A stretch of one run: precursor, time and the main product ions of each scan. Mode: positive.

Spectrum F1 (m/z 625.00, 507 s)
89.060: 4
105.070: 5
121.065: 5
133.087: 9
149.024: 4
177.113: 4
207.066: 6
210.087: 7
215.107: 4
265.108: 4
269.155: 5
429.189: 10
497.237: 14
498.240: 3
573.305: 3
595.349: 8
612.375: 6
617.331: 100
618.333: 34
619.339: 4
621.420: 10
622.422: 4

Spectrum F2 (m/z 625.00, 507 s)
105.070: 3
133.087: 6
269.154: 4
429.189: 7
497.236: 5
595.348: 6
612.375: 4
617.331: 100
618.334: 30
619.340: 4
621.419: 6

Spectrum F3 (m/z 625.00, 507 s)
133.087: 5
269.154: 3
423.200: 5
429.189: 8
595.349: 5
612.376: 4
617.331: 100
618.334: 30
619.338: 5
621.420: 5

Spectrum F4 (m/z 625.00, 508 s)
133.087: 5
423.200: 10
429.189: 8
595.348: 4
612.375: 3
617.330: 100
618.334: 32
619.336: 6
621.419: 6

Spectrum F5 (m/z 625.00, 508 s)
133.087: 4
423.199: 22
424.203: 5
429.189: 8
595.348: 4
617.330: 100
618.334: 32
619.337: 5
621.419: 8

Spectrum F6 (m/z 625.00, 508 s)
105.070: 5
133.087: 8
175.112: 5
177.113: 4
203.107: 9
207.066: 4
210.087: 4
269.154: 4
276.103: 5
296.202: 5
423.200: 84
423.407: 3
424.203: 19
425.207: 3
429.189: 15
497.237: 3
595.349: 5
612.374: 4
617.330: 100
617.582: 4
618.334: 33
619.336: 8
621.419: 24
622.422: 8

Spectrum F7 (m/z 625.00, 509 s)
105.070: 5
133.088: 7
175.112: 6
177.113: 3
203.107: 12
207.066: 4
210.087: 4
263.129: 3
269.155: 3
276.103: 12
277.144: 4
296.202: 5
305.110: 3
311.128: 4
423.200: 100
423.408: 4
424.203: 24
425.208: 4
429.189: 7
617.331: 51
618.334: 17
619.336: 4
621.420: 28
622.424: 9

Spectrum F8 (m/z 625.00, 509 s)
89.060: 4
105.070: 6
121.065: 4
133.087: 10
147.117: 4
175.112: 9
177.113: 5
203.107: 16
207.066: 3
210.087: 4
263.130: 4
269.155: 5
276.103: 23
277.105: 4
277.145: 4
296.203: 4
297.188: 3
305.111: 5
311.128: 7
423.200: 100
423.408: 4
424.203: 23
425.208: 5
599.265: 3
617.331: 22
618.334: 7
621.420: 30
622.423: 9

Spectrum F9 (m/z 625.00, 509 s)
89.060: 7
105.070: 10
115.055: 4
119.086: 4
121.065: 7
133.087: 17
147.117: 4
175.112: 11
177.113: 9
203.107: 19
210.087: 4
263.130: 4
269.155: 10
276.103: 37
277.106: 6
277.145: 4
296.202: 4
297.186: 5
305.110: 7
311.128: 10
423.200: 100
423.408: 4
424.203: 21
425.209: 5
599.265: 5
617.332: 11
621.420: 37
622.424: 11

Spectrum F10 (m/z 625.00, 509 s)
89.060: 11
105.071: 15
115.055: 5
119.086: 4
121.065: 11
133.087: 29
147.117: 5
175.111: 14
177.113: 15
203.107: 20
221.139: 5
225.128: 5
235.134: 4
269.155: 17
269.192: 5
276.103: 49
277.106: 9
297.186: 8
305.110: 9
311.128: 13
313.180: 5
423.200: 100
424.204: 20
425.210: 5
599.265: 7
617.331: 6
621.420: 50
622.424: 15

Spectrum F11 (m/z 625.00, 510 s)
89.060: 16
105.071: 20
115.056: 6
119.086: 5
121.065: 17
131.084: 6
133.087: 41
147.081: 5
175.110: 16
177.113: 20
203.107: 19
221.138: 7
225.128: 7
269.155: 23
269.192: 6
276.103: 55
277.106: 10
297.185: 10
305.110: 12
311.128: 16
313.181: 8
423.200: 100
424.203: 21
425.210: 6
535.314: 6
599.265: 9
621.419: 69
622.423: 22

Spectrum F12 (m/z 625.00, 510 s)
89.060: 16
105.070: 21
121.065: 19
131.080: 10
133.087: 42
147.081: 6
165.090: 6
175.110: 14
177.113: 21
201.047: 6
203.107: 18
221.138: 7
225.128: 7
269.155: 25
276.103: 46
277.106: 8
297.185: 10
305.110: 14
311.128: 19
313.181: 8
423.200: 100
424.203: 21
425.211: 6
429.190: 10
535.312: 7
599.265: 10
621.420: 87
622.423: 27

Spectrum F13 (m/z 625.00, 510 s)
89.060: 11
105.071: 16
119.086: 5
121.065: 13
131.085: 4
133.087: 28
147.117: 4
175.111: 13
177.113: 14
203.108: 19
221.139: 5
225.129: 5
269.155: 16
276.103: 23
279.095: 4
297.184: 6
305.110: 11
311.128: 16
313.181: 5
423.200: 100
424.204: 21
425.211: 6
429.190: 11
535.312: 4
599.265: 8
621.420: 79
622.424: 24
623.426: 5

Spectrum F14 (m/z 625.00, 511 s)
89.060: 6
105.070: 10
119.086: 4
121.065: 6
131.084: 3
133.087: 16
147.117: 4
175.112: 11
177.113: 8
201.047: 4
203.107: 17
210.087: 4
263.129: 4
269.155: 9
276.103: 8
277.144: 4
305.110: 7
311.127: 10
423.200: 100
423.408: 4
424.203: 22
425.209: 6
429.189: 9
430.223: 7
599.265: 5
621.419: 58
622.423: 17
623.425: 4

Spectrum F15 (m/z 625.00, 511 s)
89.060: 4
105.070: 9
119.086: 3
121.065: 4
133.087: 11
147.117: 4
175.112: 11
177.113: 5
203.107: 17
210.087: 4
263.129: 4
269.155: 6
277.144: 4
305.110: 5
311.128: 7
423.200: 100
423.408: 4
424.203: 23
425.210: 6
429.189: 6
430.224: 7
430.727: 4
599.264: 3
621.420: 44
622.423: 13

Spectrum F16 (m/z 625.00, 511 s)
89.060: 4
105.070: 8
119.086: 3
121.065: 4
133.087: 11
147.117: 4
175.111: 10
177.113: 6
203.107: 17
210.087: 5
263.129: 4
269.154: 6
277.144: 4
305.111: 4
311.127: 5
423.200: 100
423.408: 4
424.203: 24
425.209: 6
429.190: 4
430.225: 8
430.726: 4
621.419: 39
622.423: 12

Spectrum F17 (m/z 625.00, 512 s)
89.060: 5
105.070: 9
119.086: 3
121.065: 5
131.081: 4
133.087: 14
147.117: 4
175.111: 11
177.113: 7
203.107: 15
210.087: 5
263.129: 4
269.154: 7
277.144: 3
305.110: 3
311.128: 5
423.200: 100
423.407: 4
424.203: 24
425.210: 6
430.225: 8
430.726: 4
621.419: 39
622.422: 12

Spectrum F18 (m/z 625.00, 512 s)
89.060: 6
105.070: 10
121.065: 7
133.087: 17
147.117: 4
175.111: 10
177.113: 9
203.107: 15
210.087: 5
263.129: 3
269.154: 9
277.145: 3
305.110: 4
311.127: 4
423.200: 100
423.408: 4
424.203: 23
425.210: 7
430.225: 7
430.727: 3
547.346: 3
621.419: 41
622.423: 13

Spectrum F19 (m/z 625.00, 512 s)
89.060: 7
105.070: 12
121.065: 8
131.080: 5
133.087: 20
147.117: 3
175.110: 9
177.113: 10
203.107: 13
210.087: 4
221.139: 3
263.129: 3
269.155: 11
277.145: 3
305.109: 4
311.128: 5
313.180: 4
423.200: 100
423.408: 4
424.203: 21
425.211: 7
430.225: 6
430.727: 3
452.239: 6
547.347: 5
621.419: 46
622.423: 14
623.425: 3

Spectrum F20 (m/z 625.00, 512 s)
89.060: 9
105.070: 16
121.065: 10
131.075: 4
133.087: 24
175.110: 9
177.113: 13
203.107: 12
210.087: 4
221.139: 4
225.128: 4
269.154: 14
305.110: 4
311.128: 6
313.181: 4
361.179: 3
423.200: 100
423.408: 3
424.203: 20
425.212: 9
430.225: 6
452.238: 18
452.740: 9
547.346: 7
579.339: 3
621.419: 57
622.423: 17
623.425: 4

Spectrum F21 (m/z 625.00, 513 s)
89.060: 13
105.070: 28
121.065: 14
133.087: 34
175.108: 10
177.113: 18
200.201: 19
203.107: 10
221.139: 6
225.128: 5
269.155: 18
305.110: 6
311.127: 9
313.179: 5
423.199: 100
424.203: 20
425.213: 12
449.229: 7
452.238: 50
452.740: 23
453.241: 8
547.345: 13
621.419: 89
622.423: 27
623.425: 6

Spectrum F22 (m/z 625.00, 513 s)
88.076: 10
89.060: 16
102.092: 9
105.070: 37
121.065: 15
133.087: 39
177.113: 19
200.201: 73
201.205: 10
221.139: 7
269.155: 19
311.128: 10
313.180: 7
423.200: 66
424.204: 14
425.215: 14
429.190: 9
449.230: 11
452.238: 83
452.740: 42
453.242: 13
469.314: 7
547.346: 19
621.419: 100
622.423: 31

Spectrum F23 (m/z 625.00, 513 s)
88.076: 15
89.060: 9
102.092: 12
105.070: 22
116.107: 4
121.065: 8
133.087: 23
177.113: 12
200.202: 100
201.205: 15
221.139: 4
269.154: 12
311.127: 4
313.180: 4
423.200: 24
424.203: 5
425.215: 8
429.189: 11
449.230: 6
452.238: 48
452.740: 23
453.242: 8
547.346: 12
621.419: 53
622.423: 16

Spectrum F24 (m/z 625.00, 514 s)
88.076: 18
89.060: 7
102.092: 15
105.070: 14
116.108: 6
121.065: 7
131.074: 3
133.087: 18
175.099: 3
177.113: 10
200.202: 100
201.205: 19
221.139: 3
269.154: 9
313.181: 3
423.200: 15
424.203: 3
425.214: 6
429.190: 13
449.230: 3
452.238: 23
452.741: 12
453.242: 4
474.251: 6
547.346: 9
621.419: 31
622.423: 9

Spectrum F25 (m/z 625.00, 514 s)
88.076: 21
89.060: 6
102.092: 18
105.070: 11
116.108: 7
121.065: 6
133.087: 17
177.113: 9
200.202: 100
201.205: 20
269.155: 9
383.192: 4
423.200: 18
424.204: 4
425.214: 5
429.190: 14
430.193: 3
452.239: 11
452.741: 5
474.252: 10
474.754: 5
547.346: 7
621.420: 22
622.423: 7

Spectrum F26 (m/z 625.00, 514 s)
74.060: 3
88.076: 23
89.060: 6
102.092: 19
105.070: 10
116.107: 7
121.065: 6
133.086: 16
177.113: 9
200.202: 100
201.205: 21
219.175: 4
269.154: 8
343.132: 3
423.199: 28
424.203: 6
425.213: 5
429.189: 14
430.193: 3
452.237: 5
474.252: 15
474.754: 8
547.346: 7
621.419: 17
622.422: 5

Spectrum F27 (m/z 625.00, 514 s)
74.060: 3
88.076: 24
89.060: 5
102.092: 20
105.070: 11
116.107: 8
121.065: 5
133.087: 15
177.113: 8
200.203: 100
201.205: 21
219.175: 4
269.155: 7
343.132: 6
423.200: 39
424.203: 8
425.213: 5
429.189: 12
474.252: 20
474.754: 10
475.255: 3
509.237: 4
547.346: 7
621.419: 14
622.423: 4

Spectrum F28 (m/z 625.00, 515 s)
88.076: 23
89.060: 5
102.092: 19
105.070: 11
116.108: 7
121.065: 4
133.087: 13
175.105: 4
177.113: 7
200.203: 100
201.205: 21
203.107: 4
269.154: 6
337.115: 4
343.132: 9
423.200: 50
424.203: 10
425.212: 5
429.190: 9
471.243: 3
474.251: 25
474.754: 12
475.256: 4
509.237: 4
536.309: 4
547.346: 6
621.419: 11
622.424: 3

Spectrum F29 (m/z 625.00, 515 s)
88.076: 21
89.060: 5
102.092: 18
105.070: 12
116.108: 7
121.065: 4
133.087: 13
175.111: 3
177.113: 7
200.202: 100
201.205: 20
203.107: 6
269.155: 6
337.115: 7
343.132: 12
423.199: 56
424.203: 11
425.212: 5
429.189: 7
471.243: 4
474.251: 26
474.754: 13
475.256: 4
496.264: 4
509.237: 5
536.309: 4
547.346: 6
621.419: 9

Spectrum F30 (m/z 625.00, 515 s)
88.076: 18
89.060: 6
102.092: 15
105.070: 15
116.107: 6
121.065: 5
133.087: 16
175.108: 7
177.113: 9
200.202: 100
201.205: 18
203.107: 7
269.154: 7
337.116: 8
343.132: 14
378.142: 4
408.212: 4
423.200: 59
424.203: 12
425.213: 6
429.189: 5
474.252: 24
474.754: 13
496.265: 12
496.767: 6
509.237: 6
547.347: 6
621.419: 9

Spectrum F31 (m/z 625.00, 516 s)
88.076: 14
89.060: 10
102.092: 12
105.070: 23
121.065: 9
131.077: 7
133.087: 25
175.106: 10
177.113: 14
200.202: 100
201.205: 14
203.107: 9
269.154: 11
337.115: 13
343.132: 21
378.142: 6
405.204: 6
408.212: 9
423.199: 65
424.203: 13
425.213: 7
474.252: 23
474.754: 11
496.264: 35
496.766: 18
509.236: 8
547.346: 8
621.419: 9

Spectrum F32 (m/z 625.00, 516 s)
88.076: 10
89.060: 19
105.070: 45
121.065: 18
133.087: 49
175.104: 14
177.113: 26
200.201: 85
201.205: 11
203.107: 10
269.155: 21
337.115: 21
343.132: 33
378.142: 10
405.204: 14
408.212: 18
423.199: 71
424.203: 14
425.214: 12
474.251: 19
474.753: 9
493.256: 11
496.265: 100
496.766: 52
497.268: 16
509.236: 14
547.345: 10
621.418: 13

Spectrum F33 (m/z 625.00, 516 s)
89.060: 14
105.070: 36
121.065: 12
133.087: 35
175.100: 7
177.113: 19
200.202: 27
221.138: 7
225.128: 6
269.154: 16
337.115: 17
343.132: 24
378.142: 7
405.204: 10
408.212: 15
408.714: 6
423.200: 32
424.203: 6
425.214: 8
429.189: 5
474.252: 7
493.257: 12
496.265: 100
496.767: 51
497.268: 16
509.238: 12
547.345: 6
621.419: 8

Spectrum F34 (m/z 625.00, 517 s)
89.060: 12
105.070: 38
121.065: 12
133.086: 32
175.098: 6
177.112: 17
200.201: 11
221.139: 6
269.155: 14
337.115: 17
343.132: 23
378.142: 7
405.204: 9
408.212: 12
423.200: 18
425.215: 8
429.189: 8
430.223: 7
493.256: 11
496.264: 100
496.766: 53
497.268: 16
509.237: 12
518.277: 13
518.780: 7
547.346: 5
613.341: 6
621.419: 6

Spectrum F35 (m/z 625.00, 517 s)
89.060: 15
105.070: 47
121.065: 13
133.087: 34
177.113: 19
269.154: 15
337.115: 21
343.132: 29
378.142: 9
405.204: 7
408.212: 10
423.200: 12
425.214: 9
429.189: 13
430.224: 20
430.727: 9
493.256: 11
496.264: 100
496.767: 54
497.267: 16
509.236: 14
518.278: 44
518.779: 23
519.281: 8
569.315: 7
613.341: 8

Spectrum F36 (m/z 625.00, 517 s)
89.060: 16
105.070: 54
121.065: 15
133.087: 39
177.113: 22
269.154: 16
337.115: 24
343.132: 33
378.142: 9
425.215: 9
427.218: 12
429.190: 16
430.225: 42
430.726: 19
496.264: 73
496.767: 39
497.267: 13
509.236: 12
515.269: 9
518.278: 100
518.779: 55
519.281: 18
569.315: 9
613.340: 10

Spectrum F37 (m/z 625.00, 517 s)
89.060: 12
105.070: 42
121.065: 11
133.087: 29
177.113: 16
221.139: 5
225.128: 6
269.154: 12
337.115: 16
343.132: 22
378.142: 6
425.215: 6
427.217: 12
429.190: 10
430.225: 46
430.727: 20
431.228: 6
496.265: 25
496.766: 12
509.237: 6
515.269: 8
518.278: 100
518.780: 56
519.281: 18
569.316: 8
587.288: 6
613.341: 7

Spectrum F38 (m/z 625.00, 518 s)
89.060: 11
105.070: 38
121.065: 11
131.073: 5
133.087: 26
177.113: 14
221.139: 5
269.154: 11
337.115: 13
343.132: 17
425.215: 5
427.217: 12
427.718: 5
429.191: 7
430.225: 45
430.726: 19
431.228: 6
496.264: 9
496.766: 5
515.268: 9
515.772: 5
518.277: 100
518.779: 56
519.280: 16
540.290: 6
569.315: 7
587.289: 6
613.342: 6

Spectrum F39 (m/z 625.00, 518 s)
89.060: 11
105.070: 38
121.065: 11
131.075: 5
133.087: 26
177.113: 14
221.138: 5
269.154: 10
337.115: 13
343.132: 17
423.200: 6
425.215: 7
427.217: 12
427.719: 5
429.191: 5
430.225: 45
430.726: 20
431.228: 6
452.239: 5
515.269: 8
518.278: 100
518.779: 54
519.282: 17
540.291: 17
540.793: 10
569.315: 7
587.288: 5
613.341: 6

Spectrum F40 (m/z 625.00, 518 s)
89.060: 13
105.070: 47
121.065: 12
133.087: 30
177.113: 16
211.112: 6
269.154: 11
299.200: 7
337.115: 17
343.132: 23
423.200: 12
425.215: 10
427.217: 12
430.225: 46
430.727: 21
431.228: 6
452.238: 18
452.740: 9
515.269: 8
518.278: 100
518.779: 54
519.281: 17
540.290: 50
540.792: 28
541.293: 10
569.315: 8
613.341: 8

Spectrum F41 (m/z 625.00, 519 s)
89.060: 13
105.070: 51
121.065: 13
133.087: 29
177.113: 15
269.154: 11
299.200: 9
337.115: 17
343.132: 23
423.199: 20
425.215: 12
427.217: 8
430.225: 31
430.726: 15
452.238: 43
452.740: 22
518.277: 67
518.779: 36
519.281: 11
537.281: 8
540.290: 100
540.792: 56
541.293: 18
569.314: 9
613.341: 10

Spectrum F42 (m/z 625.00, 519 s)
89.060: 9
105.070: 40
121.065: 10
133.087: 21
177.113: 11
211.112: 5
269.154: 7
299.200: 7
337.115: 12
343.132: 16
423.200: 19
425.214: 8
430.225: 11
430.726: 5
449.230: 9
452.238: 57
452.740: 28
453.241: 8
509.237: 6
518.277: 24
518.779: 13
537.282: 8
540.290: 100
540.792: 58
541.294: 19
569.314: 7
613.341: 8

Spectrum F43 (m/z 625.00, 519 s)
89.060: 10
105.070: 40
121.065: 10
133.087: 21
177.113: 11
269.154: 7
299.200: 6
337.115: 11
343.132: 14
423.200: 20
425.214: 7
449.230: 11
449.732: 5
452.238: 70
452.740: 35
453.241: 10
511.252: 7
518.278: 10
518.780: 5
537.282: 7
540.291: 100
540.792: 56
541.293: 18
562.304: 10
562.806: 6
569.314: 6
609.300: 5
613.341: 9

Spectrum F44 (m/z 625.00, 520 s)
89.060: 11
105.070: 48
121.065: 12
133.087: 25
177.113: 14
269.154: 9
299.200: 6
337.115: 12
343.132: 16
423.200: 25
425.214: 7
449.230: 15
449.732: 7
452.238: 90
452.740: 43
453.242: 13
474.252: 5
511.253: 15
537.282: 8
540.291: 100
540.793: 56
541.293: 18
562.304: 28
562.806: 17
563.307: 6
569.314: 8
609.302: 6
613.341: 10

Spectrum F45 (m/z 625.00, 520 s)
89.060: 13
105.070: 55
121.065: 14
133.087: 27
177.113: 15
269.155: 10
337.115: 13
343.132: 19
423.200: 34
425.214: 8
449.230: 16
449.732: 8
452.239: 100
452.741: 50
453.242: 14
474.252: 20
474.754: 10
511.252: 29
512.257: 7
537.283: 7
540.291: 87
540.793: 49
541.295: 16
562.304: 69
562.806: 40
563.307: 15
569.314: 9
613.342: 12

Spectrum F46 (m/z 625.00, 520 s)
89.060: 12
105.070: 51
121.065: 12
133.087: 24
177.113: 13
269.154: 8
337.115: 12
343.132: 18
423.200: 33
424.204: 7
425.214: 7
449.230: 11
452.238: 67
452.740: 33
453.241: 10
474.251: 44
474.754: 23
511.252: 39
512.256: 9
540.291: 46
540.793: 25
541.293: 8
559.295: 7
562.304: 100
562.806: 60
563.307: 21
569.314: 7
613.341: 10

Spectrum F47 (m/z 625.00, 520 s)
89.060: 8
105.070: 42
121.065: 10
133.087: 19
177.113: 10
269.154: 6
337.115: 8
343.132: 14
423.200: 28
425.214: 6
452.238: 33
452.740: 16
471.243: 9
474.251: 69
474.754: 36
475.256: 11
511.252: 38
512.256: 9
540.291: 19
540.793: 10
559.296: 7
562.304: 100
562.806: 58
563.307: 20
569.314: 6
570.294: 7
584.316: 7
613.341: 8

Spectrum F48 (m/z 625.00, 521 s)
89.060: 9
105.070: 42
121.065: 10
133.087: 19
177.113: 9
269.154: 6
337.115: 7
343.132: 11
423.200: 27
452.239: 16
452.740: 7
471.243: 12
471.745: 6
474.252: 100
474.754: 51
475.256: 16
511.252: 39
512.255: 9
540.291: 8
559.295: 7
562.304: 94
562.805: 56
563.306: 19
569.314: 7
570.295: 7
584.317: 18
584.819: 11
613.341: 9

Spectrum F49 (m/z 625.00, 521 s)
89.060: 8
105.070: 39
121.065: 10
133.087: 17
177.113: 9
269.154: 6
337.115: 5
343.132: 9
423.200: 22
424.203: 5
452.238: 6
471.243: 13
471.745: 6
474.252: 100
474.754: 54
475.255: 16
496.265: 6
511.252: 34
512.256: 8
559.296: 5
562.304: 64
562.806: 38
563.307: 13
569.315: 6
584.317: 34
584.819: 21
585.320: 8
613.341: 8

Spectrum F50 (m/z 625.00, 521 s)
89.060: 8
105.070: 40
121.065: 10
133.087: 17
177.113: 9
269.154: 5
337.115: 5
343.132: 7
423.200: 20
425.214: 4
471.243: 11
471.746: 6
474.252: 100
474.754: 55
475.256: 16
496.264: 17
496.767: 9
511.252: 35
512.256: 8
562.304: 43
562.805: 25
563.307: 9
569.315: 6
584.317: 59
584.819: 37
585.320: 13
592.304: 4
613.341: 8

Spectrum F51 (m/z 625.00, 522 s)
89.060: 9
105.070: 45
121.065: 12
133.087: 19
177.113: 10
269.154: 6
343.132: 7
423.200: 20
471.242: 11
471.745: 6
474.251: 100
474.754: 53
475.256: 15
496.264: 52
496.767: 28
497.268: 8
511.252: 40
512.255: 10
562.304: 28
562.806: 16
563.307: 6
569.315: 6
584.317: 95
584.819: 60
585.320: 22
592.303: 7
606.329: 6
613.340: 9

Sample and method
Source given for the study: cover crops
Material: root exudate
Setting: hydroponic
Method: UPLC T3 column, positive mode, Q-TOF DIA
Study: CoverCrop RootExudates LCMS/MS DIA
